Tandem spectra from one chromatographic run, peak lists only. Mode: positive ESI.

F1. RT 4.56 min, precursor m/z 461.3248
107.083, 9 / 109.103, 9 / 121.099, 9 / 133.086, 16 / 161.134, 10 / 197.133, 9 / 215.185, 11 / 271.971, 9 / 340.260, 12 / 355.220, 11 / 409.268, 13 / 442.323, 10 / 446.235, 11 / 461.327, 100

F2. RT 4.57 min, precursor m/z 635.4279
126.090, 11 / 144.077, 11 / 177.111, 11 / 181.091, 11 / 191.142, 16 / 193.120, 11 / 220.084, 13 / 250.800, 14 / 372.289, 31 / 390.300, 61 / 450.298, 13 / 617.411, 13 / 633.239, 12 / 635.423, 100

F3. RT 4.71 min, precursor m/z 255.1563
123.084, 9 / 123.120, 6 / 133.100, 7 / 137.092, 5 / 149.134, 7 / 151.117, 8 / 202.064, 10 / 212.241, 7 / 218.191, 6 / 237.103, 9 / 239.144, 9 / 242.138, 8 / 250.931, 6 / 255.154, 100

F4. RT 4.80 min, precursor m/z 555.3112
81.069, 12 / 85.029, 19 / 89.059, 10 / 129.073, 12 / 130.087, 19 / 140.068, 12 / 143.086, 10 / 144.103, 12 / 175.129, 13 / 394.295, 14 / 552.322, 12 / 553.257, 15 / 553.319, 11 / 555.307, 100

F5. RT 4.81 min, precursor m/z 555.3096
85.029, 24 / 102.065, 8 / 135.116, 9 / 145.024, 8 / 169.158, 8 / 185.068, 8 / 189.167, 15 / 293.105, 8 / 306.846, 9 / 333.209, 22 / 336.946, 9 / 505.326, 8 / 553.283, 12 / 555.304, 100

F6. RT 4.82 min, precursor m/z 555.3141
85.027, 6 / 130.079, 6 / 133.088, 6 / 144.065, 7 / 203.177, 8 / 252.151, 7 / 310.091, 6 / 333.204, 9 / 446.151, 6 / 493.237, 7 / 536.350, 6 / 541.971, 7 / 553.313, 11 / 555.314, 100

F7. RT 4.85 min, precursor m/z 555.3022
84.078, 28 / 85.027, 100 / 119.048, 29 / 122.110, 32 / 149.095, 38 / 163.076, 36 / 266.012, 29 / 267.152, 34 / 274.112, 43 / 334.211, 43 / 396.190, 29 / 433.233, 31 / 434.239, 33 / 553.271, 34

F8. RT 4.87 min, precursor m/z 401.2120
112.038, 13 / 115.962, 11 / 125.000, 12 / 133.045, 11 / 239.171, 10 / 322.694, 10 / 325.192, 10 / 357.977, 14 / 381.168, 11 / 382.175, 16 / 383.325, 15 / 388.017, 13 / 399.242, 13 / 401.215, 100

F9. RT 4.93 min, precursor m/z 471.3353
125.097, 4 / 125.133, 4 / 145.050, 6 / 171.138, 100 / 172.140, 12 / 205.162, 7 / 391.142, 7 / 435.320, 5 / 440.233, 5 / 453.311, 14 / 469.205, 6 / 469.295, 5 / 469.495, 6 / 471.338, 6

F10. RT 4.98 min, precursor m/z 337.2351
84.957, 6 / 124.107, 6 / 127.081, 7 / 146.838, 6 / 199.151, 6 / 205.093, 8 / 210.137, 6 / 237.159, 7 / 258.996, 7 / 276.978, 6 / 299.167, 6 / 335.227, 7 / 335.271, 7 / 337.235, 100

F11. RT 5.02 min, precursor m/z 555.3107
133.099, 9 / 147.118, 10 / 182.079, 26 / 197.070, 9 / 199.150, 11 / 274.113, 16 / 339.268, 34 / 340.263, 12 / 520.341, 27 / 521.345, 23 / 538.355, 21 / 552.237, 8 / 553.265, 14 / 555.311, 100

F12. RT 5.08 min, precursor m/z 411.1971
111.082, 12 / 203.118, 15 / 231.103, 12 / 309.250, 11 / 351.177, 17 / 356.261, 18 / 359.261, 15 / 373.283, 10 / 387.147, 17 / 392.303, 17 / 396.331, 10 / 401.807, 13 / 409.226, 26 / 411.202, 100

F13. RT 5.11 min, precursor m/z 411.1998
81.071, 8 / 115.076, 9 / 118.087, 8 / 127.111, 8 / 149.132, 27 / 189.172, 9 / 291.163, 12 / 351.183, 16 / 389.110, 8 / 396.328, 8 / 405.165, 8 / 409.180, 9 / 409.222, 44 / 411.195, 100

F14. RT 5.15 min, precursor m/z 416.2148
107.084, 4 / 119.085, 100 / 120.087, 7 / 129.055, 2 / 135.080, 10 / 136.085, 2 / 281.139, 3

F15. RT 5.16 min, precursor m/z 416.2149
107.084, 3 / 119.085, 100 / 120.088, 21 / 129.054, 4 / 135.079, 14 / 147.067, 2 / 355.260, 2 / 416.219, 4

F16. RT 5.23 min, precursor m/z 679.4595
105.069, 1 / 109.103, 1 / 118.091, 1 / 269.244, 1 / 330.209, 2 / 357.148, 3 / 432.832, 1 / 525.311, 1 / 581.647, 2 / 622.386, 1 / 644.850, 1 / 676.509, 1 / 677.282, 4 / 679.459, 100

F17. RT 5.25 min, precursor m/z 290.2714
86.064, 4 / 122.074, 4 / 153.126, 5 / 174.961, 4 / 187.052, 3 / 197.044, 3 / 197.086, 3 / 210.221, 4 / 231.082, 4 / 242.247, 27 / 243.091, 3 / 259.143, 4 / 286.903, 4 / 290.268, 100

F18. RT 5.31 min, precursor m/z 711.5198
133.087, 4 / 149.134, 5 / 195.142, 5 / 201.163, 4 / 208.143, 4 / 229.196, 4 / 275.201, 4 / 316.288, 5 / 319.227, 20 / 320.229, 4 / 357.279, 100 / 358.284, 35 / 359.283, 6 / 375.287, 8

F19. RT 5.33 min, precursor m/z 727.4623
119.085, 3 / 297.245, 3 / 335.215, 6 / 336.223, 2 / 338.248, 2 / 357.279, 8 / 415.283, 100 / 416.285, 16 / 427.203, 3 / 433.292, 12 / 434.297, 9 / 584.348, 2 / 725.309, 3 / 725.332, 3

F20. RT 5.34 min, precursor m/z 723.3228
161.130, 6 / 215.180, 6 / 247.170, 7 / 261.178, 5 / 357.280, 100 / 358.284, 32 / 359.278, 7 / 375.293, 6 / 410.328, 20 / 415.283, 60 / 433.290, 9 / 663.295, 6 / 721.429, 5 / 723.315, 14

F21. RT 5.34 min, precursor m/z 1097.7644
195.137, 3 / 207.137, 2 / 215.180, 3 / 229.194, 3 / 243.209, 3 / 247.170, 3 / 316.283, 2 / 339.267, 6 / 357.278, 100 / 358.282, 27 / 375.289, 8 / 785.594, 31 / 786.590, 15 / 787.602, 5

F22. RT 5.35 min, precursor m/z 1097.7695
181.124, 3 / 215.181, 3 / 229.193, 2 / 261.187, 2 / 275.199, 3 / 339.266, 8 / 357.278, 100 / 358.282, 22 / 359.282, 4 / 375.289, 8 / 767.589, 2 / 785.594, 31 / 786.594, 15 / 787.601, 3

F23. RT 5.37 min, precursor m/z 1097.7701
215.180, 3 / 221.152, 3 / 247.168, 2 / 261.181, 2 / 275.200, 2 / 321.257, 3 / 339.269, 8 / 357.278, 100 / 358.283, 24 / 359.286, 3 / 375.289, 9 / 785.592, 27 / 786.591, 13 / 787.601, 3

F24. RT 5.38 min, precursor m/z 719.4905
159.117, 4 / 175.148, 4 / 215.179, 5 / 247.173, 5 / 337.250, 13 / 339.266, 4 / 355.261, 42 / 356.267, 11 / 357.277, 100 / 358.284, 25 / 359.286, 5 / 373.271, 30 / 374.277, 12 / 375.284, 9

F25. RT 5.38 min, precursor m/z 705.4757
135.117, 5 / 215.181, 10 / 221.156, 5 / 243.210, 5 / 247.170, 5 / 337.252, 20 / 339.266, 6 / 355.262, 48 / 356.265, 13 / 357.279, 100 / 358.281, 30 / 373.274, 43 / 374.277, 11 / 375.288, 9

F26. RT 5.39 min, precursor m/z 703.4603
147.114, 5 / 159.117, 5 / 185.130, 6 / 213.162, 10 / 243.175, 5 / 261.185, 6 / 337.253, 35 / 338.254, 9 / 355.263, 100 / 356.267, 25 / 357.277, 53 / 358.278, 14 / 373.272, 67 / 374.277, 24

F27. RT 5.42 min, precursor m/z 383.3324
95.084, 15 / 107.084, 11 / 121.100, 16 / 125.093, 10 / 127.109, 10 / 133.103, 16 / 135.120, 13 / 199.171, 11 / 204.999, 13 / 289.919, 10 / 297.219, 9 / 323.180, 23 / 365.316, 11 / 383.333, 100

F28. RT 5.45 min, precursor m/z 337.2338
89.056, 3 / 184.127, 4 / 214.148, 9 / 245.123, 4 / 255.179, 3 / 275.240, 4 / 278.221, 4 / 283.108, 4 / 299.218, 3 / 320.267, 3 / 335.124, 3 / 335.193, 3 / 335.723, 3 / 337.232, 100

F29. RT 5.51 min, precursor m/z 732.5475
99.080, 16 / 117.087, 25 / 131.069, 26 / 175.134, 26 / 179.126, 18 / 298.183, 24 / 335.178, 18 / 349.260, 18 / 357.204, 16 / 426.315, 18 / 437.234, 17 / 715.529, 33 / 727.335, 16 / 732.552, 100

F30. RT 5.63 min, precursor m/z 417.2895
97.103, 3 / 106.049, 44 / 145.060, 29 / 163.071, 23 / 187.069, 4 / 237.222, 16 / 266.248, 15 / 312.253, 100 / 313.257, 16 / 314.262, 3 / 381.276, 8 / 399.285, 54 / 400.289, 26 / 417.291, 12

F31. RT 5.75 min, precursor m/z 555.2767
107.086, 9 / 109.100, 11 / 119.084, 8 / 133.100, 14 / 146.099, 7 / 161.069, 9 / 226.129, 8 / 231.179, 12 / 319.264, 7 / 374.302, 9 / 407.304, 9 / 486.814, 9 / 495.270, 11 / 555.273, 100

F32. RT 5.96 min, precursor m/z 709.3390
97.103, 8 / 121.100, 10 / 168.112, 11 / 173.131, 8 / 177.121, 8 / 343.217, 10 / 409.229, 13 / 469.254, 20 / 589.312, 18 / 649.325, 20 / 706.440, 14 / 706.481, 10 / 707.424, 10 / 709.347, 100

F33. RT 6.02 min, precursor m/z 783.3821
119.088, 10 / 131.086, 9 / 147.086, 9 / 257.194, 7 / 603.315, 12 / 661.357, 14 / 663.353, 9 / 721.371, 20 / 722.371, 8 / 723.357, 19 / 780.306, 8 / 780.379, 9 / 781.401, 89 / 783.382, 100

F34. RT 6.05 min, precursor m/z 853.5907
89.059, 3 / 133.086, 3 / 173.085, 2 / 173.136, 3 / 195.116, 2 / 221.140, 2 / 339.165, 2 / 383.251, 2 / 533.290, 2 / 613.306, 2 / 615.310, 3 / 849.589, 2 / 849.643, 3 / 853.587, 100

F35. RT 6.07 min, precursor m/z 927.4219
131.083, 6 / 167.084, 8 / 305.226, 19 / 306.229, 7 / 426.270, 6 / 567.290, 8 / 687.335, 6 / 747.357, 6 / 865.421, 7 / 867.396, 16 / 868.402, 10 / 925.446, 24 / 925.551, 13 / 927.425, 100

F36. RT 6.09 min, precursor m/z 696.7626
89.059, 74 / 121.064, 35 / 133.085, 76 / 177.111, 65 / 243.147, 27 / 273.218, 30 / 291.230, 27 / 517.277, 55 / 577.297, 46 / 637.316, 100 / 638.325, 27 / 694.776, 60 / 695.106, 38 / 696.769, 80

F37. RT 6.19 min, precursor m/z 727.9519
87.043, 5 / 89.059, 23 / 121.063, 4 / 133.085, 22 / 177.113, 14 / 221.138, 8 / 227.200, 100 / 228.204, 13 / 247.204, 8 / 265.164, 4 / 291.234, 9 / 724.958, 40 / 725.461, 36 / 725.963, 16

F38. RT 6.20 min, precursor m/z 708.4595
89.059, 5 / 133.086, 4 / 155.100, 2 / 177.111, 4 / 199.123, 2 / 228.203, 2 / 247.206, 3 / 291.232, 2 / 507.278, 3 / 705.425, 33 / 705.926, 33 / 706.427, 11 / 706.931, 4 / 708.460, 100

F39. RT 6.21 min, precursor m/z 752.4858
89.059, 2 / 133.086, 7 / 177.114, 2 / 227.201, 2 / 228.203, 2 / 247.206, 2 / 291.232, 3 / 551.306, 5 / 552.310, 1 / 749.451, 24 / 749.953, 28 / 750.455, 9 / 750.957, 5 / 752.485, 100

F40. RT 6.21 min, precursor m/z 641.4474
89.059, 11 / 102.067, 3 / 121.065, 3 / 133.085, 13 / 177.111, 9 / 221.139, 5 / 227.200, 100 / 228.204, 17 / 243.152, 2 / 247.207, 2 / 291.233, 3 / 639.383, 38 / 639.884, 22 / 641.448, 10

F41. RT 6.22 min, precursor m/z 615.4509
89.059, 7 / 133.085, 8 / 177.112, 5 / 227.200, 100 / 228.204, 15 / 597.423, 11 / 598.426, 5 / 615.451, 11

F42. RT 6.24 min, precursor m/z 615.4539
89.059, 8 / 133.085, 8 / 177.111, 4 / 227.200, 100 / 228.204, 14 / 597.420, 11 / 598.427, 4 / 615.449, 12

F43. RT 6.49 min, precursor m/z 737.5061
131.082, 5 / 133.083, 8 / 191.140, 5 / 558.305, 5 / 617.322, 6 / 618.365, 5 / 677.350, 16 / 678.343, 6 / 679.358, 6 / 734.449, 13 / 734.542, 6 / 735.392, 6 / 735.452, 18 / 737.502, 100

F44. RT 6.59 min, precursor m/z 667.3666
135.117, 7 / 145.102, 6 / 159.120, 9 / 177.113, 6 / 253.216, 8 / 428.299, 10 / 487.308, 15 / 545.340, 12 / 547.326, 18 / 548.326, 7 / 606.368, 7 / 607.347, 45 / 665.386, 26 / 667.367, 100

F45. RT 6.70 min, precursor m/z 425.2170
89.058, 7 / 142.052, 7 / 179.066, 7 / 206.150, 7 / 281.142, 8 / 324.321, 8 / 324.363, 9 / 365.193, 8 / 366.166, 8 / 378.352, 6 / 403.345, 7 / 409.358, 7 / 423.365, 6 / 425.215, 100

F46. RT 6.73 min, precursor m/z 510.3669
85.100, 7 / 117.090, 9 / 121.103, 5 / 142.024, 6 / 227.200, 100 / 228.206, 14 / 239.146, 6 / 251.201, 4 / 255.233, 12 / 283.080, 5 / 447.282, 5 / 507.301, 10 / 508.293, 5 / 510.367, 23

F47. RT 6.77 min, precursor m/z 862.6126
89.057, 4 / 124.082, 3 / 133.087, 10 / 159.125, 3 / 177.115, 7 / 221.092, 4 / 255.232, 100 / 256.236, 9 / 299.258, 6 / 377.254, 3 / 542.338, 3 / 593.742, 4 / 780.793, 5 / 862.610, 47

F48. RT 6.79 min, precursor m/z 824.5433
89.059, 2 / 119.087, 3 / 255.225, 2 / 256.233, 4 / 265.162, 3 / 287.151, 3 / 643.331, 2 / 763.387, 2 / 792.380, 2 / 820.584, 2 / 821.433, 3 / 821.585, 2 / 822.581, 2 / 824.540, 100

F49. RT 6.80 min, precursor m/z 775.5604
89.059, 7 / 133.085, 9 / 177.110, 3 / 211.212, 2 / 255.232, 100 / 256.236, 15 / 551.303, 5 / 757.534, 7 / 758.528, 3 / 775.563, 22

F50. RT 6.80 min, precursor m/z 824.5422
91.055, 4 / 133.101, 4 / 145.104, 3 / 159.116, 4 / 177.113, 4 / 227.182, 3 / 257.234, 5 / 267.207, 4 / 583.319, 4 / 595.329, 6 / 703.401, 3 / 763.389, 3 / 821.498, 4 / 824.544, 100

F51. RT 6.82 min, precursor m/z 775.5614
89.060, 4 / 95.084, 3 / 133.086, 10 / 177.110, 7 / 185.130, 4 / 197.112, 2 / 253.214, 3 / 255.231, 100 / 256.235, 10 / 307.278, 2 / 398.261, 2 / 757.526, 6 / 772.552, 4 / 775.567, 13

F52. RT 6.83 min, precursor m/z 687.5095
89.059, 5 / 133.084, 9 / 177.111, 3 / 255.232, 100 / 256.236, 18 / 257.237, 2 / 463.249, 3 / 669.478, 11 / 670.475, 5 / 687.506, 23

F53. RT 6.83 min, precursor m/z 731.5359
89.059, 5 / 105.071, 2 / 133.085, 5 / 213.162, 2 / 255.231, 100 / 256.233, 23 / 311.275, 6 / 507.275, 5 / 611.384, 3 / 612.368, 2 / 671.399, 3 / 713.510, 3 / 714.505, 2 / 731.529, 10

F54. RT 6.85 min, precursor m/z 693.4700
691.462, 100 / 693.466, 11

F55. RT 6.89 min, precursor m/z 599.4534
89.059, 4 / 133.087, 6 / 255.231, 100 / 256.235, 17 / 257.238, 4 / 375.197, 3 / 581.422, 13 / 582.432, 3 / 599.455, 11

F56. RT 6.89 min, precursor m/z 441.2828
167.073, 2 / 182.100, 2 / 188.061, 2 / 213.069, 2 / 222.114, 2 / 240.028, 2 / 255.238, 2 / 287.189, 2 / 393.174, 2 / 437.714, 2 / 439.227, 2 / 439.358, 2 / 439.391, 3 / 441.282, 100

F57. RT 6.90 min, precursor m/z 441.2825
81.071, 4 / 94.073, 3 / 170.074, 3 / 193.155, 3 / 210.026, 3 / 239.148, 3 / 255.235, 3 / 273.252, 4 / 291.240, 3 / 323.192, 5 / 384.250, 3 / 385.320, 5 / 439.224, 4 / 441.285, 100

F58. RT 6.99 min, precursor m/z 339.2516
95.088, 5 / 135.119, 8 / 137.024, 5 / 190.134, 5 / 229.126, 6 / 256.818, 4 / 312.847, 4 / 316.081, 5 / 323.225, 5 / 325.069, 6 / 339.253, 100

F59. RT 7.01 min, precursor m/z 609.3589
125.137, 3 / 248.138, 3 / 421.254, 4 / 429.297, 11 / 489.318, 18 / 547.356, 6 / 549.292, 5 / 549.340, 30 / 550.349, 9 / 551.351, 6 / 599.795, 4 / 606.443, 3 / 607.378, 8 / 609.360, 100

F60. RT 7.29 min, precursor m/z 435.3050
79.020, 7 / 89.064, 7 / 98.982, 42 / 133.084, 12 / 141.162, 6 / 146.118, 8 / 151.148, 6 / 239.148, 11 / 356.287, 9 / 375.312, 6 / 376.172, 10 / 376.279, 6 / 377.262, 15 / 435.306, 100

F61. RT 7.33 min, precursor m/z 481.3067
89.057, 13 / 105.064, 4 / 133.084, 19 / 174.146, 5 / 177.113, 5 / 177.211, 5 / 276.151, 4 / 283.263, 65 / 284.264, 8 / 284.342, 5 / 320.316, 5 / 479.285, 4 / 479.332, 5 / 481.308, 100

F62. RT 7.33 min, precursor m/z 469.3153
109.103, 4 / 137.130, 4 / 155.113, 7 / 177.113, 5 / 183.103, 4 / 283.262, 48 / 284.259, 6 / 298.167, 5 / 307.214, 6 / 397.253, 6 / 424.272, 5 / 466.439, 5 / 467.305, 9 / 469.316, 100

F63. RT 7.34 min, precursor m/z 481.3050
177.109, 7 / 189.158, 6 / 200.173, 5 / 209.177, 5 / 223.127, 5 / 239.145, 6 / 253.097, 4 / 260.710, 5 / 283.262, 20 / 386.325, 5 / 462.258, 5 / 478.820, 5 / 479.338, 18 / 481.306, 100

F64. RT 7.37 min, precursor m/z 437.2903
98.985, 29 / 121.104, 5 / 133.084, 6 / 171.075, 5 / 181.078, 5 / 255.211, 5 / 283.267, 28 / 284.260, 6 / 285.273, 6 / 317.238, 6 / 377.269, 14 / 378.264, 8 / 435.305, 5 / 437.284, 100

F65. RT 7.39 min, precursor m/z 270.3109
84.086, 43 / 97.066, 60 / 99.083, 79 / 114.094, 64 / 121.104, 55 / 125.131, 57 / 135.118, 64 / 171.083, 55 / 184.063, 90 / 185.069, 62 / 216.100, 62 / 233.221, 100 / 234.074, 64 / 251.239, 67

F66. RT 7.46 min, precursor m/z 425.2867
81.029, 4 / 88.047, 6 / 163.150, 4 / 165.089, 9 / 195.122, 5 / 267.174, 5 / 269.093, 5 / 308.300, 4 / 362.332, 3 / 405.344, 6 / 408.369, 4 / 423.226, 3 / 423.736, 3 / 425.291, 100

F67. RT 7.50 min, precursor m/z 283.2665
116.094, 7 / 208.899, 9 / 241.861, 6 / 241.873, 9 / 242.258, 12 / 261.834, 12 / 281.240, 8 / 283.265, 100

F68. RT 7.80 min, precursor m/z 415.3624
97.099, 8 / 109.100, 16 / 123.078, 7 / 138.067, 11 / 139.153, 7 / 148.072, 8 / 150.973, 8 / 151.075, 100 / 152.077, 9 / 163.073, 12 / 191.107, 49 / 309.278, 7 / 310.285, 15 / 373.305, 8

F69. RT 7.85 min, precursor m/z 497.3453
89.060, 16 / 131.065, 3 / 133.088, 16 / 155.098, 4 / 177.111, 10 / 184.058, 4 / 237.223, 4 / 265.255, 3 / 311.293, 100 / 312.295, 15 / 360.334, 4 / 495.335, 8 / 495.828, 15 / 497.347, 92

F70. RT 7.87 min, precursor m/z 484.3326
87.044, 89 / 89.059, 83 / 115.108, 83 / 117.089, 77 / 145.086, 64 / 188.106, 57 / 214.148, 60 / 311.287, 100 / 312.297, 75 / 327.201, 60 / 351.690, 68 / 365.351, 66 / 481.268, 70 / 481.822, 68

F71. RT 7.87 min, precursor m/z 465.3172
85.101, 9 / 109.100, 9 / 163.108, 10 / 239.174, 13 / 239.214, 9 / 241.152, 11 / 339.274, 13 / 341.285, 10 / 345.269, 10 / 355.061, 9 / 375.347, 10 / 405.303, 11 / 463.402, 15 / 465.323, 100

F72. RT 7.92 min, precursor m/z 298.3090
85.099, 6 / 95.084, 7 / 97.102, 6 / 110.107, 9 / 112.113, 7 / 165.129, 7 / 167.146, 6 / 179.086, 8 / 186.190, 7 / 242.287, 8 / 256.259, 20 / 257.248, 9 / 279.235, 7 / 298.307, 100

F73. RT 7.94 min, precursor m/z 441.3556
121.065, 4 / 122.063, 6 / 128.098, 4 / 201.130, 4 / 201.165, 5 / 229.086, 4 / 254.711, 4 / 263.272, 4 / 311.295, 5 / 341.181, 4 / 410.318, 5 / 438.410, 5 / 439.507, 13 / 441.353, 100

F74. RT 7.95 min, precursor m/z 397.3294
121.050, 8 / 199.072, 6 / 296.292, 6 / 299.164, 8 / 309.228, 6 / 335.350, 5 / 336.366, 7 / 397.331, 100

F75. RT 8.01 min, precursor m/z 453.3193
135.117, 4 / 196.956, 4 / 233.170, 4 / 311.294, 5 / 412.157, 4 / 437.394, 5 / 451.319, 6 / 453.322, 100

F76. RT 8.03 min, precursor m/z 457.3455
83.084, 7 / 115.967, 8 / 123.118, 11 / 187.109, 10 / 197.134, 10 / 205.054, 7 / 217.121, 9 / 278.129, 11 / 310.812, 12 / 311.294, 74 / 312.292, 6 / 339.299, 10 / 455.370, 11 / 457.351, 100

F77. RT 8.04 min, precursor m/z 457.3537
87.043, 14 / 117.960, 9 / 129.069, 8 / 133.085, 7 / 164.931, 7 / 274.992, 9 / 311.293, 69 / 312.294, 23 / 333.295, 7 / 410.726, 6 / 441.336, 7 / 441.376, 8 / 455.341, 12 / 457.347, 100

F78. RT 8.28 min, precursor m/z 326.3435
85.030, 5 / 99.047, 7 / 108.087, 6 / 147.081, 6 / 165.168, 5 / 186.218, 7 / 187.224, 7 / 215.176, 6 / 308.231, 7 / 324.327, 5 / 326.342, 100

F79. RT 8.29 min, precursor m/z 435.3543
98.985, 100 / 100.989, 5 / 116.992, 12 / 118.002, 4 / 231.000, 3 / 247.016, 4 / 252.270, 5 / 267.154, 5 / 283.055, 5 / 351.177, 4 / 361.139, 4 / 367.200, 4 / 382.247, 4 / 433.298, 5

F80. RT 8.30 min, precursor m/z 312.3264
134.089, 8 / 139.121, 10 / 155.105, 6 / 161.129, 8 / 209.141, 6 / 229.176, 8 / 293.212, 9 / 295.300, 8 / 312.328, 100

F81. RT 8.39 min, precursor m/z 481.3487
83.086, 7 / 87.043, 18 / 137.093, 6 / 175.132, 11 / 196.132, 10 / 203.131, 5 / 241.180, 6 / 262.250, 6 / 409.261, 10 / 434.349, 8 / 462.429, 8 / 478.478, 13 / 479.522, 8 / 481.354, 100

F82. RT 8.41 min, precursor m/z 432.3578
98.982, 40 / 109.097, 11 / 116.996, 19 / 151.075, 17 / 153.062, 9 / 164.081, 40 / 165.087, 14 / 189.095, 18 / 191.105, 100 / 198.021, 8 / 214.989, 8 / 217.121, 9 / 430.389, 10 / 432.359, 54

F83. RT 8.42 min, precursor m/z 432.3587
87.042, 8 / 98.984, 100 / 150.071, 10 / 151.074, 11 / 152.080, 8 / 164.083, 31 / 165.086, 9 / 191.080, 9 / 191.109, 73 / 192.109, 11 / 214.987, 10 / 430.328, 7 / 430.375, 10 / 432.354, 64

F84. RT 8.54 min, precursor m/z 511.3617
95.089, 5 / 99.119, 5 / 133.081, 5 / 175.130, 8 / 203.123, 5 / 219.217, 7 / 221.131, 5 / 241.088, 5 / 256.271, 11 / 284.303, 5 / 369.352, 9 / 508.553, 22 / 509.547, 23 / 511.356, 100

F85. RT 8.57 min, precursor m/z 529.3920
91.053, 10 / 108.086, 12 / 117.092, 100 / 137.107, 12 / 140.967, 10 / 146.111, 35 / 147.126, 11 / 175.132, 77 / 176.135, 21 / 231.158, 17 / 233.168, 27 / 291.214, 30 / 292.219, 12 / 407.298, 15

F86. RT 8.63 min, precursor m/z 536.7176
87.046, 18 / 117.091, 75 / 175.131, 37 / 186.121, 31 / 223.064, 16 / 244.166, 19 / 281.295, 25 / 282.287, 42 / 283.282, 19 / 291.215, 18 / 299.309, 18 / 339.326, 100 / 340.331, 48 / 389.256, 17

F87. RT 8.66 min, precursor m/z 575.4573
95.087, 6 / 117.096, 7 / 125.096, 6 / 199.169, 65 / 200.173, 5 / 227.200, 100 / 228.201, 10 / 237.167, 4 / 264.271, 4 / 339.328, 5 / 403.358, 6 / 557.451, 8 / 558.463, 5 / 573.416, 4

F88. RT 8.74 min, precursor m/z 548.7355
75.898, 8 / 108.086, 16 / 117.089, 94 / 146.111, 39 / 175.101, 8 / 175.132, 100 / 199.172, 25 / 200.170, 16 / 227.198, 53 / 233.174, 44 / 292.222, 10 / 408.304, 8 / 417.157, 9 / 523.366, 9

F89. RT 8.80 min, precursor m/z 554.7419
87.045, 22 / 99.081, 22 / 117.091, 100 / 146.092, 8 / 175.132, 66 / 186.122, 35 / 215.143, 32 / 227.201, 10 / 233.177, 22 / 244.167, 14 / 264.265, 11 / 273.190, 16 / 313.195, 8 / 487.335, 9

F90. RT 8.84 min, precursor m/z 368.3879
87.045, 4 / 88.075, 4 / 89.060, 4 / 117.092, 6 / 184.191, 9 / 256.228, 6 / 268.988, 5 / 286.983, 4 / 299.051, 5 / 349.294, 4 / 349.320, 4 / 366.286, 4 / 366.377, 5 / 368.390, 100

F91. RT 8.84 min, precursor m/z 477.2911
87.043, 4 / 98.983, 100 / 116.994, 3 / 201.091, 4 / 253.042, 10 / 267.173, 13 / 309.096, 5 / 345.162, 3 / 363.167, 6 / 365.176, 9 / 435.360, 16 / 449.317, 4 / 474.303, 5 / 475.283, 6

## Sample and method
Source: Homo sapiens
Instrument: maXis impact HD
Method: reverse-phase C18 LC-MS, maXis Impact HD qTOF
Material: stool (fecal swab)
Extract: 90% ethanol-water
Dataset: American Gut Phase 1 - Metabolomics
